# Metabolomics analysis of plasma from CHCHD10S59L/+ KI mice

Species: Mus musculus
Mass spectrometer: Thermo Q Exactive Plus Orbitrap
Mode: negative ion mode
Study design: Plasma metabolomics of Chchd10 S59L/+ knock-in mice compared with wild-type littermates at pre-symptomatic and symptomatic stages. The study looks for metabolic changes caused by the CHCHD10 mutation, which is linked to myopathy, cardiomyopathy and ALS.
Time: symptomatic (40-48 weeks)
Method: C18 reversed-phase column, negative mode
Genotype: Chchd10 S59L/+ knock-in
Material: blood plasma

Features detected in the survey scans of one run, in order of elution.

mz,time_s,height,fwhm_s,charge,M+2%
287.114,527,2.8e5,5,1,-
494.178,527,8.1e5,3,1,-
562.165,527,1.6e5,3,1,-
314.173,528,1.6e5,9,-,-
462.167,528,1.5e5,3,1,27
245.013,528,9.6e5,5,1,-
372.193,529,3.0e5,4,1,-
116.049,529,2.7e5,8,-,-
248.117,529,3.9e5,4,-,-
120.044,529,3.1e5,4,-,-
196.134,529,2.6e5,3,-,-
315.107,529,2.1e5,3,-,-
215.092,529,1.6e5,6,-,-
258.146,529,5.5e5,3,1,-
313.152,529,3.9e5,4,1,-
300.157,529,1.8e5,8,-,-
259.014,529,2.2e5,5,-,-
197.043,530,9.4e5,6,1,-
245.093,530,9.8e5,3,1,-
206.082,530,7.5e5,4,-,-
294.096,530,2.9e5,4,1,-
184.097,531,4.5e5,5,1,-
201.113,531,7.0e5,3,1,-
188.035,531,1.9e5,7,-,-
118.926,532,3.6e5,3,-,-
278.071,532,1.9e5,4,-,-
427.219,532,1.6e5,4,1,-
124.006,532,3.0e5,4,-,-
244.119,532,3.0e5,5,-,-
454.186,532,1.8e5,6,1,-
211.097,532,1.6e5,6,-,-
489.231,532,6.4e5,4,1,-
556.215,532,3.6e5,4,1,-
524.189,532,1.6e5,4,-,-
553.254,533,2.3e5,3,-,-
606.267,533,1.7e5,3,-,-
269.103,533,1.7e5,6,-,-
474.212,533,4.0e5,4,1,-
207.066,533,5.9e5,6,1,-
478.198,533,1.7e5,4,-,-
